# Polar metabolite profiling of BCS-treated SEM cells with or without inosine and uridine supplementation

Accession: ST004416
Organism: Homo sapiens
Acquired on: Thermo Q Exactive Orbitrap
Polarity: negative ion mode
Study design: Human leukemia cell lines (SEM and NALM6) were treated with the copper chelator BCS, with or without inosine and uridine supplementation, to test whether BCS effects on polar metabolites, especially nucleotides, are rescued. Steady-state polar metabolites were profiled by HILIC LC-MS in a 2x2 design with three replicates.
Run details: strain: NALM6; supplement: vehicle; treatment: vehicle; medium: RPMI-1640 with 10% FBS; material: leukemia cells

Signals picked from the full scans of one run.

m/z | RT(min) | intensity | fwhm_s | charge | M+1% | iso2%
335.043 | 7.94 | 1.4e7 | 5 | 1 | 11 | -
257.981 | 7.94 | 1.3e7 | 5 | 1 | 14 | 11
395.968 | 7.94 | 1.3e7 | 5 | - | - | -
396.960 | 7.94 | 7.3e6 | 5 | 1 | 14 | -
169.015 | 7.94 | 3.7e6 | 10 | - | - | -
334.046 | 7.94 | 3.2e6 | 5 | - | - | -
152.990 | 7.94 | 2.7e6 | 5 | 1 | 6 | -
319.048 | 7.94 | 2.6e6 | 38 | - | - | -
381.048 | 7.94 | 2.3e6 | 5 | - | - | -
138.987 | 7.94 | 2.2e6 | 5 | - | - | -
145.063 | 7.96 | 4.9e6 | 10 | 1 | 6 | -
347.043 | 7.96 | 4.0e6 | 9 | 1 | 12 | -
245.030 | 7.98 | 5.7e6 | 14 | - | - | -
393.048 | 7.98 | 3.0e6 | 11 | 1 | 12 | -
249.025 | 7.98 | 2.9e6 | 56 | - | - | -
375.038 | 8.00 | 1.3e7 | 8 | 1 | 14 | -
374.042 | 8.00 | 3.3e6 | 17 | - | - | -
87.009 | 8.04 | 2.0e7 | 6 | - | - | -
406.008 | 8.04 | 3.4e6 | 25 | - | - | -
119.036 | 8.04 | 1.8e6 | 17 | - | - | -
300.039 | 8.08 | 3.1e7 | 15 | 1 | 11 | 5
175.086 | 8.08 | 9.0e6 | 9 | - | - | -
322.021 | 8.08 | 2.1e6 | 25 | - | - | -
176.020 | 8.08 | 1.8e6 | 6 | - | - | -
124.009 | 8.10 | 7.4e7 | 15 | 1 | 2 | 7
131.036 | 8.10 | 1.9e6 | 33 | - | - | -
101.025 | 8.12 | 3.4e6 | 63 | - | - | -
175.031 | 8.13 | 9.3e7 | 5 | - | - | -
175.034 | 8.13 | 4.6e7 | 5 | - | - | -
174.964 | 8.13 | 1.7e7 | 5 | - | - | -
174.018 | 8.13 | 1.4e7 | 37 | - | - | -
87.009 | 8.15 | 2.9e7 | 8 | - | - | -
175.015 | 8.15 | 1.3e7 | 24 | - | - | -
112.989 | 8.15 | 5.4e6 | 52 | - | - | -
175.052 | 8.17 | 4.0e6 | 10 | - | - | -
174.997 | 8.17 | 2.4e6 | 15 | - | - | -
175.011 | 8.19 | 7.7e6 | 11 | - | - | -
352.060 | 8.21 | 2.0e7 | 31 | - | - | -
213.982 | 8.21 | 8.5e6 | 83 | - | - | -
375.003 | 8.21 | 2.6e6 | 20 | - | - | -
